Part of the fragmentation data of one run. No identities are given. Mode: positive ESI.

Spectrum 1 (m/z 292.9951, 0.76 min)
Mz: [214.981, 154.978, 172.988, 232.992, 80.948, 82.945, 136.967, 139.954, 157.965]
intensity: [100, 80, 48, 46, 33, 9, 4, 2, 1]

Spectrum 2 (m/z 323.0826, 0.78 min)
Mz: [161.029, 175.045, 323.082, 80.948, 133.035, 187.045, 217.056, 277.076, 82.945, 231.035, 259.066, 295.088, 201.061, 151.045, 155.019, 157.034, 179.040, 199.045, 211.045, 103.024, 143.019, 173.030]
intensity: [100, 34, 30, 24, 21, 16, 15, 8, 8, 7, 7, 5, 5, 4, 4, 3, 3, 3, 3, 2, 2, 2]

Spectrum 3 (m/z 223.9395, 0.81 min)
Mz: [218.984, 200.923, 218.934, 190.989, 128.019, 200.973, 223.939, 134.999, 162.994, 209.956, 105.004, 172.978, 130.017, 110.009, 100.025, 182.957, 86.993, 153.010, 146.030, 84.960, 192.055, 180.960]
intensity: [100, 52, 37, 36, 32, 22, 18, 11, 9, 6, 6, 6, 6, 5, 5, 4, 3, 3, 3, 2, 2, 2]

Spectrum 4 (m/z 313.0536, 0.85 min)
Mz: [80.948, 151.001, 82.946, 313.053, 187.045, 175.045, 169.011, 217.056, 133.035, 277.076, 259.066, 225.035, 199.046, 218.984, 199.019, 229.056, 198.926, 239.018, 151.046, 196.866, 101.004, 155.019]
intensity: [100, 42, 37, 35, 34, 29, 26, 25, 20, 8, 5, 5, 4, 4, 4, 4, 3, 3, 3, 3, 3, 3]

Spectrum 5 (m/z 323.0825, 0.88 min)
Mz: [161.029, 323.082, 175.045, 80.948, 133.035, 217.055, 187.045, 82.946, 277.077, 259.066, 231.035, 295.088, 201.061, 151.045, 155.019, 211.045, 179.039, 157.035, 199.046, 103.025, 159.050, 208.955]
intensity: [100, 32, 30, 21, 19, 17, 15, 8, 7, 6, 5, 5, 4, 4, 3, 3, 3, 3, 2, 2, 2, 2]

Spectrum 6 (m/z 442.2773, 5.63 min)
Mz: [355.209, 442.281, 339.214, 383.204, 86.097]
intensity: [100, 31, 25, 7, 1]

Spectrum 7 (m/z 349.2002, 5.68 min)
Mz: [349.199, 331.189, 109.065, 81.070, 147.080, 93.070, 105.070, 313.179, 161.096, 121.065, 131.086, 95.086, 79.055, 91.055, 157.101, 135.080, 175.112, 95.050, 129.070, 117.070, 119.086, 125.060]
intensity: [100, 27, 27, 26, 18, 18, 17, 17, 16, 15, 15, 15, 13, 13, 13, 13, 12, 12, 12, 12, 12, 12]

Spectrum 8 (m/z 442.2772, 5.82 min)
Mz: [355.209, 442.279, 339.214, 383.204]
intensity: [100, 35, 18, 15]

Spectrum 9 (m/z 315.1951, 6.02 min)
Mz: [315.196, 81.070, 109.065, 297.186, 140.107, 107.086, 135.081, 95.050, 131.085, 156.138, 177.091, 132.102, 105.070, 93.070, 143.085, 119.086, 91.055, 259.133, 79.055, 117.070, 149.096, 157.101]
intensity: [100, 27, 25, 24, 24, 23, 22, 21, 21, 20, 19, 19, 18, 18, 18, 17, 17, 17, 17, 17, 16, 16]

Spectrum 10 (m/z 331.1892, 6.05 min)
Mz: [331.187, 313.179, 105.070, 109.065, 271.168, 131.085, 121.065, 172.943, 117.070, 129.070, 81.070, 91.054, 95.086, 79.055, 149.060, 95.049, 190.953, 107.049, 93.070, 295.168, 159.117, 119.085]
intensity: [100, 12, 11, 10, 9, 9, 9, 9, 9, 8, 8, 8, 7, 7, 7, 7, 7, 6, 6, 6, 6, 6]

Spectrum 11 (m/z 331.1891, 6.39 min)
Mz: [331.188, 81.071, 173.037, 109.065, 313.179, 105.070, 119.086, 79.055, 161.096, 95.086, 91.054, 121.065, 93.070, 131.085, 107.086, 147.080, 143.085, 157.102, 107.049, 133.101, 95.050, 117.070]
intensity: [100, 11, 10, 8, 8, 8, 7, 7, 7, 7, 7, 7, 6, 6, 6, 6, 6, 5, 5, 5, 5, 5]

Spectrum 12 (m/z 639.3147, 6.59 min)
Mz: [142.939, 313.105, 349.198, 349.242]
intensity: [100, 70, 38, 1]

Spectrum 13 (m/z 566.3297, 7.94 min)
Mz: [479.261, 463.266, 566.330, 507.256, 349.195]
intensity: [100, 26, 15, 6, 1]

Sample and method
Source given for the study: environmental samples
Instrument: Q Exactive
Preparation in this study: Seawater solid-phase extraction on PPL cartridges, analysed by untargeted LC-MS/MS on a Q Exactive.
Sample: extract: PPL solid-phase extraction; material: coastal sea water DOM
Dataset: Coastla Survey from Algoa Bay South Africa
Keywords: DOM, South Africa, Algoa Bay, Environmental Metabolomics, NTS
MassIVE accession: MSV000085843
